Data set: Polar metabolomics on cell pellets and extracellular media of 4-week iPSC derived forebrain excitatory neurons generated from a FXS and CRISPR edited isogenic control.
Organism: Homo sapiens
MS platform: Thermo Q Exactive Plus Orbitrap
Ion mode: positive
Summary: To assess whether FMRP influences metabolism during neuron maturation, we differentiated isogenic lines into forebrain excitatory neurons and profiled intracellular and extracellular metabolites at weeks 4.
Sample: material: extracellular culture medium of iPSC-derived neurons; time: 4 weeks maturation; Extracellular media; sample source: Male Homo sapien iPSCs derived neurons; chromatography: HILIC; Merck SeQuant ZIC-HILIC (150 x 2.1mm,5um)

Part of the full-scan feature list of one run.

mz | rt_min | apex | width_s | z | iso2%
216.059 | 6.00 | 4.9e4 | 14 | - | -
204.088 | 6.00 | 4.7e4 | 13 | - | -
111.044 | 6.00 | 4.4e4 | 17 | - | -
244.093 | 6.02 | 2.9e5 | 12 | - | -
116.144 | 6.02 | 1.4e5 | 50 | - | -
149.060 | 6.02 | 9.1e4 | 37 | - | -
405.200 | 6.02 | 7.2e4 | 19 | - | -
168.077 | 6.05 | 2.8e5 | 53 | - | -
100.040 | 6.05 | 7.4e4 | 32 | - | -
124.112 | 6.05 | 7.2e4 | 29 | - | -
184.072 | 6.05 | 6.0e4 | 14 | - | -
199.087 | 6.07 | 1.3e5 | 24 | - | -
168.113 | 6.07 | 1.0e5 | 32 | - | -
165.102 | 6.07 | 7.5e4 | 30 | - | -
158.081 | 6.07 | 7.2e4 | 26 | - | -
94.046 | 6.07 | 6.6e4 | 9 | - | -
157.061 | 6.07 | 5.9e4 | 17 | - | -
169.109 | 6.07 | 5.6e4 | 16 | - | -
144.113 | 6.07 | 4.4e4 | 12 | - | -
127.062 | 6.07 | 4.1e4 | 17 | - | -
122.072 | 6.10 | 4.5e5 | 119 | - | -
169.097 | 6.10 | 1.2e5 | 47 | - | -
135.067 | 6.10 | 7.4e4 | 23 | - | -
180.045 | 6.10 | 6.0e4 | 19 | - | -
560.471 | 6.10 | 5.4e4 | 16 | - | -
235.090 | 6.10 | 4.2e4 | 7 | - | -
164.107 | 6.10 | 3.6e4 | 9 | - | -
132.121 | 6.12 | 1.5e5 | 43 | - | -
241.155 | 6.12 | 1.0e5 | 45 | - | -
122.097 | 6.12 | 7.7e4 | 30 | - | -
156.102 | 6.12 | 7.1e4 | 32 | - | -
234.918 | 6.12 | 6.6e4 | 13 | - | -
708.511 | 6.12 | 6.5e4 | 30 | 1 | -
187.116 | 6.12 | 5.5e4 | 17 | - | -
371.089 | 6.12 | 5.1e4 | 9 | - | -
108.064 | 6.12 | 4.6e4 | 10 | - | -
96.064 | 6.12 | 4.2e4 | 13 | - | -
140.126 | 6.14 | 8.6e4 | 30 | - | -
72.045 | 6.14 | 8.5e4 | 35 | - | -
130.098 | 6.14 | 5.3e4 | 25 | - | -
120.973 | 6.14 | 5.2e4 | 9 | - | -
85.040 | 6.14 | 4.9e4 | 23 | - | -
270.218 | 6.14 | 4.7e4 | 14 | - | -
309.227 | 6.14 | 4.1e4 | 14 | - | -
161.071 | 6.14 | 4.0e4 | 10 | - | -
139.018 | 6.17 | 3.3e5 | 46 | - | -
89.108 | 6.17 | 2.3e5 | 42 | - | -
330.062 | 6.17 | 1.1e5 | 19 | - | -
124.041 | 6.17 | 1.0e5 | 27 | - | -
295.129 | 6.17 | 7.8e4 | 10 | - | -
122.007 | 6.17 | 7.7e4 | 16 | - | -
102.067 | 6.17 | 7.7e4 | 42 | - | -
162.103 | 6.17 | 6.4e4 | 19 | - | -
112.040 | 6.17 | 6.3e4 | 20 | - | -
186.944 | 6.17 | 6.2e4 | 13 | - | -
173.092 | 6.17 | 5.3e4 | 22 | - | -
125.091 | 6.17 | 5.2e4 | 22 | - | -
122.060 | 6.17 | 5.2e4 | 19 | - | -
91.095 | 6.17 | 5.1e4 | 13 | - | -
191.180 | 6.17 | 4.9e4 | 20 | - | -
186.160 | 6.17 | 4.7e4 | 9 | - | -
195.088 | 6.17 | 4.6e4 | 16 | - | -
311.269 | 6.17 | 4.0e4 | 9 | - | -
182.118 | 6.17 | 3.3e4 | 12 | - | -
144.928 | 6.19 | 2.8e5 | 17 | - | -
282.120 | 6.19 | 2.6e5 | 14 | - | -
89.080 | 6.19 | 2.0e5 | 52 | - | -
416.374 | 6.19 | 1.9e5 | 35 | - | -
88.113 | 6.19 | 1.7e5 | 49 | - | -
163.075 | 6.19 | 1.3e5 | 50 | - | -
233.121 | 6.19 | 1.2e5 | 27 | - | -
125.038 | 6.19 | 1.2e5 | 36 | - | -
276.082 | 6.19 | 9.7e4 | 16 | - | -
166.065 | 6.19 | 7.4e4 | 27 | - | -
146.154 | 6.19 | 7.1e4 | 27 | - | -
166.975 | 6.19 | 5.7e4 | 14 | - | -
168.946 | 6.19 | 5.4e4 | 14 | - | -
168.066 | 6.19 | 5.1e4 | 25 | - | -
286.310 | 6.19 | 5.1e4 | 13 | - | -
163.112 | 6.19 | 5.0e4 | 23 | - | -
187.144 | 6.19 | 4.5e4 | 19 | - | -
234.149 | 6.19 | 4.1e4 | 13 | - | -
131.086 | 6.22 | 1.6e5 | 39 | - | -
190.013 | 6.22 | 1.4e5 | 14 | - | -
187.108 | 6.22 | 1.0e5 | 45 | - | -
212.033 | 6.22 | 8.6e4 | 23 | - | -
185.165 | 6.22 | 8.2e4 | 27 | - | -
436.342 | 6.22 | 5.2e4 | 19 | - | -
178.036 | 6.22 | 3.9e4 | 20 | - | -
215.094 | 6.24 | 6.9e4 | 9 | - | -
150.078 | 6.24 | 6.4e4 | 23 | - | -
212.087 | 6.24 | 5.7e4 | 12 | - | -
78.956 | 6.24 | 5.3e4 | 16 | - | -
202.043 | 6.26 | 2.7e5 | 14 | - | -
182.165 | 6.26 | 1.4e5 | 49 | - | -
100.051 | 6.26 | 1.4e5 | 49 | - | -
221.075 | 6.26 | 1.2e5 | 10 | - | -
132.077 | 6.26 | 6.5e4 | 33 | - | -
132.066 | 6.26 | 5.7e4 | 22 | - | -
382.877 | 6.26 | 4.2e4 | 16 | - | -
